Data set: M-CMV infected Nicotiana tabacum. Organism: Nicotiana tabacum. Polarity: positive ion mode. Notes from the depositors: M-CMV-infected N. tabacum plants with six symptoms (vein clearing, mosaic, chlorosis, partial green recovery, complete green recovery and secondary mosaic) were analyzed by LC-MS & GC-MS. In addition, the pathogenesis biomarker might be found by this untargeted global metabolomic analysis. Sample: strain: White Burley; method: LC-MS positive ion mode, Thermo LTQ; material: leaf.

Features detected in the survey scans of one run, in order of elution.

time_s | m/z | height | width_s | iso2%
79 | 129.1 | 1.3e4 | 16 | -
79 | 341.1 | 6.8e4 | 3 | -
79 | 146.3 | 3.1e4 | 3 | -
79 | 384.0 | 2.1e4 | 2 | -
79 | 107.0 | 1.9e4 | 3 | -
79 | 159.1 | 5.0e4 | 18 | -
79 | 339.9 | 4.9e4 | 1 | -
79 | 288.1 | 4.0e4 | 2 | -
79 | 309.1 | 1.9e4 | 5 | -
79 | 308.1 | 1.8e4 | 3 | -
80 | 321.9 | 6.2e4 | 2 | -
80 | 342.1 | 3.6e4 | 2 | -
80 | 611.3 | 2.3e4 | 2 | -
80 | 366.3 | 2.0e4 | 2 | -
80 | 373.4 | 1.6e4 | 2 | -
80 | 289.2 | 1.5e4 | 3 | -
80 | 439.1 | 4.9e4 | 2 | -
80 | 290.0 | 3.8e4 | 2 | -
80 | 221.1 | 3.7e4 | 2 | -
80 | 235.0 | 2.9e4 | 3 | -
80 | 484.2 | 1.8e4 | 2 | -
80 | 380.9 | 1.5e4 | 2 | -
80 | 291.0 | 1.4e4 | 2 | -
80 | 137.1 | 1.4e4 | 12 | -
81 | 274.2 | 3.5e4 | 3 | -
81 | 321.2 | 2.0e4 | 4 | -
81 | 251.1 | 1.4e4 | 4 | -
81 | 220.1 | 1.4e4 | 15 | -
81 | 214.2 | 5.0e4 | 2 | -
81 | 249.0 | 3.3e4 | 2 | -
81 | 219.1 | 2.0e4 | 3 | -
81 | 286.5 | 1.7e4 | 3 | -
82 | 378.0 | 7.3e4 | 2 | -
82 | 208.2 | 2.9e4 | 2 | -
82 | 269.3 | 1.7e4 | 2 | -
82 | 312.3 | 1.6e4 | 4 | -
82 | 366.4 | 4.1e4 | 2 | -
82 | 270.2 | 3.6e4 | 2 | -
82 | 348.1 | 1.7e4 | 3 | -
82 | 377.2 | 1.6e4 | 2 | -
83 | 82.8 | 5.5e4 | 3 | -
83 | 416.1 | 3.2e4 | 3 | -
83 | 362.7 | 2.2e4 | 2 | -
83 | 121.1 | 2.0e4 | 2 | -
83 | 610.3 | 2.0e4 | 2 | -
83 | 417.1 | 1.8e4 | 3 | -
83 | 275.1 | 1.8e4 | 2 | -
83 | 259.0 | 1.7e4 | 5 | -
83 | 319.2 | 1.3e4 | 2 | -
83 | 381.9 | 4.8e4 | 2 | -
83 | 190.1 | 3.8e4 | 3 | -
83 | 232.2 | 3.8e4 | 2 | -
83 | 669.3 | 3.5e4 | 1 | -
83 | 343.1 | 2.3e4 | 2 | -
83 | 613.4 | 2.3e4 | 2 | -
83 | 425.2 | 2.2e4 | 2 | -
83 | 376.1 | 1.7e4 | 3 | -
83 | 617.7 | 1.4e4 | 3 | -
83 | 363.1 | 1.4e4 | 2 | -
83 | 428.4 | 1.3e4 | 4 | -
83 | 453.8 | 5.2e4 | 2 | -
83 | 267.2 | 3.8e4 | 2 | -
83 | 238.2 | 2.7e4 | 4 | -
83 | 357.3 | 2.1e4 | 2 | -
83 | 551.1 | 1.9e4 | 3 | -
83 | 113.1 | 1.9e4 | 2 | -
83 | 307.3 | 1.6e4 | 4 | -
83 | 542.2 | 1.5e4 | 2 | -
83 | 511.1 | 1.4e4 | 2 | -
83 | 314.2 | 1.4e4 | 4 | -
84 | 189.2 | 3.4e4 | 3 | -
84 | 248.1 | 3.2e4 | 2 | -
84 | 375.3 | 1.9e4 | 2 | -
84 | 436.8 | 1.8e4 | 2 | -
84 | 193.0 | 6.6e4 | 2 | -
84 | 142.1 | 5.7e4 | 2 | -
84 | 174.1 | 2.5e4 | 5 | -
84 | 600.5 | 2.0e4 | 2 | -
84 | 250.2 | 1.4e4 | 6 | -
85 | 156.1 | 3.0e4 | 2 | -
85 | 278.4 | 2.4e4 | 4 | -
85 | 395.2 | 1.5e4 | 6 | -
85 | 353.8 | 4.3e4 | 2 | -
85 | 261.2 | 3.3e4 | 3 | -
85 | 247.1 | 2.5e4 | 3 | -
85 | 237.1 | 1.9e4 | 2 | -
85 | 259.2 | 1.6e4 | 5 | -
85 | 151.0 | 4.6e4 | 4 | -
85 | 141.0 | 4.4e4 | 2 | -
85 | 441.0 | 3.5e4 | 2 | -
85 | 160.2 | 3.5e4 | 4 | -
85 | 325.0 | 2.9e4 | 4 | -
85 | 343.2 | 2.3e4 | 2 | -
85 | 337.4 | 1.9e4 | 2 | -
85 | 440.2 | 1.4e4 | 3 | -
85 | 363.4 | 1.4e4 | 6 | -
85 | 393.1 | 1.3e4 | 2 | -
85 | 264.1 | 1.3e4 | 3 | -
86 | 269.2 | 2.0e4 | 3 | -
86 | 364.2 | 1.9e4 | 3 | -
86 | 230.3 | 1.7e4 | 5 | -
86 | 353.3 | 1.7e4 | 3 | -
86 | 277.1 | 1.3e4 | 3 | -
86 | 599.5 | 6.8e4 | 2 | -
86 | 224.2 | 4.3e4 | 2 | -
86 | 105.2 | 3.1e4 | 12 | -
86 | 116.0 | 2.7e4 | 9 | -
86 | 635.2 | 1.4e4 | 2 | -
86 | 225.2 | 1.4e4 | 5 | -
87 | 226.2 | 6.4e4 | 2 | 24
87 | 175.1 | 1.8e4 | 5 | -
87 | 242.2 | 1.3e4 | 6 | -
87 | 188.1 | 6.5e4 | 3 | -
87 | 236.0 | 4.9e4 | 5 | -
87 | 253.1 | 4.3e4 | 2 | -
87 | 391.2 | 3.9e4 | 8 | -
87 | 84.0 | 3.1e4 | 18 | -
87 | 219.1 | 3.0e4 | 3 | -
87 | 286.2 | 2.8e4 | 2 | -
87 | 197.3 | 2.8e4 | 6 | -
87 | 295.2 | 2.5e4 | 5 | -
87 | 291.2 | 1.8e4 | 2 | -
87 | 209.3 | 1.7e4 | 10 | -
88 | 247.2 | 2.1e4 | 2 | -
88 | 218.1 | 2.4e4 | 4 | -
88 | 304.1 | 6.9e4 | 10 | -
88 | 166.0 | 5.6e4 | 2 | -
88 | 280.1 | 4.6e4 | 10 | -
88 | 323.5 | 2.2e4 | 2 | -
88 | 91.9 | 1.8e4 | 17 | -
88 | 440.6 | 1.3e4 | 3 | -
89 | 149.1 | 5.9e4 | 2 | -
89 | 322.3 | 3.9e4 | 2 | -
89 | 307.1 | 3.2e4 | 2 | -
89 | 260.2 | 6.7e4 | 3 | -
89 | 410.1 | 2.1e4 | 2 | -
89 | 214.2 | 1.9e4 | 3 | -
90 | 263.1 | 5.2e4 | 2 | -
90 | 262.3 | 2.5e4 | 2 | -
90 | 612.2 | 2.1e4 | 2 | -
90 | 277.5 | 1.5e4 | 3 | -
90 | 258.2 | 1.4e4 | 7 | -
90 | 284.2 | 4.3e4 | 2 | -
90 | 216.2 | 2.2e4 | 9 | -
90 | 475.5 | 2.1e4 | 1 | -
90 | 441.0 | 1.5e4 | 2 | -
90 | 435.4 | 1.4e4 | 2 | -
90 | 328.1 | 1.3e4 | 3 | -
90 | 102.1 | 7.2e4 | 18 | -
90 | 233.3 | 2.3e4 | 2 | -
90 | 288.2 | 1.8e4 | 3 | -
90 | 328.4 | 1.6e4 | 2 | -
90 | 314.2 | 1.6e4 | 2 | -
90 | 289.2 | 1.5e4 | 2 | -
91 | 200.1 | 5.2e4 | 2 | -
91 | 252.2 | 2.6e4 | 2 | -
91 | 197.0 | 2.2e4 | 9 | -
91 | 281.2 | 2.1e4 | 4 | -
91 | 178.1 | 2.1e4 | 3 | -
91 | 217.1 | 1.7e4 | 27 | -
91 | 317.3 | 1.6e4 | 2 | -
91 | 346.1 | 5.8e4 | 2 | -
91 | 86.1 | 1.3e4 | 3 | -
92 | 481.4 | 2.4e4 | 3 | -
92 | 370.2 | 1.9e4 | 2 | -
92 | 536.2 | 3.3e4 | 2 | -
92 | 337.3 | 2.9e4 | 2 | -
92 | 89.1 | 2.4e4 | 2 | -
92 | 490.4 | 2.0e4 | 2 | -
92 | 456.1 | 1.5e4 | 2 | -
92 | 525.1 | 1.4e4 | 3 | -
92 | 425.5 | 1.3e4 | 3 | -
93 | 157.1 | 6.2e4 | 3 | -
93 | 82.8 | 5.6e4 | 2 | -
93 | 590.1 | 5.1e4 | 2 | -
93 | 166.9 | 4.5e4 | 3 | -
93 | 434.0 | 3.1e4 | 2 | -
93 | 327.1 | 2.5e4 | 3 | -
93 | 573.2 | 1.8e4 | 2 | -
93 | 369.3 | 1.4e4 | 3 | -
93 | 418.8 | 1.4e4 | 3 | -
93 | 421.0 | 1.5e4 | 3 | -
93 | 263.1 | 4.9e4 | 3 | -
93 | 265.3 | 3.4e4 | 3 | -
93 | 314.1 | 2.1e4 | 2 | -
93 | 410.0 | 1.9e4 | 2 | -
93 | 412.5 | 1.7e4 | 4 | -
94 | 229.2 | 2.5e4 | 3 | -
94 | 154.1 | 2.0e4 | 2 | -
94 | 552.3 | 1.9e4 | 2 | 27
94 | 462.4 | 1.6e4 | 3 | -
94 | 300.2 | 2.8e4 | 4 | -
94 | 302.2 | 1.8e4 | 2 | -
94 | 123.0 | 1.6e4 | 9 | -
94 | 306.2 | 1.5e4 | 5 | -
94 | 324.1 | 1.5e4 | 12 | -
95 | 375.3 | 7.0e4 | 2 | 7
95 | 105.9 | 5.1e4 | 10 | -
95 | 288.2 | 3.9e4 | 2 | -
95 | 118.1 | 3.6e4 | 10 | -
